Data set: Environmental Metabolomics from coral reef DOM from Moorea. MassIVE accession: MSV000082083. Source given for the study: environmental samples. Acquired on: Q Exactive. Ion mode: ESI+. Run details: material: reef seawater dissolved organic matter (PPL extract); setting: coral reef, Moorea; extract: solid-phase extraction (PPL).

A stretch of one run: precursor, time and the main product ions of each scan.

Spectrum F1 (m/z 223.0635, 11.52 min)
89.060: 68, 107.085: 76, 146.878: 57,
158.973: 82, 163.112: 75, 205.159: 77,
209.012: 76, 223.064: 999

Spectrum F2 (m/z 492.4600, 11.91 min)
81.070: 33, 95.085: 44, 109.101: 22,
210.185: 999, 211.189: 710, 227.212: 169,
228.215: 119, 475.434: 76, 492.463: 53

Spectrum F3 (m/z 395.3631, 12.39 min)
79.055: 20, 81.070: 97, 83.086: 29,
93.070: 41, 95.086: 107, 105.070: 24,
106.981: 16, 107.086: 26, 109.102: 25,
121.101: 36, 135.118: 19, 168.175: 68,
236.201: 121, 253.227: 65, 333.270: 18,
343.301: 24, 360.327: 175, 361.311: 132,
377.353: 397, 378.340: 39, 378.815: 21,
395.359: 999

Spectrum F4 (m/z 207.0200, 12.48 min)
115.964: 999, 116.972: 62, 133.975: 414,
156.991: 69, 165.114: 144, 165.991: 90,
184.002: 143

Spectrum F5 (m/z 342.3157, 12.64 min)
87.044: 15, 324.269: 14, 342.316: 999
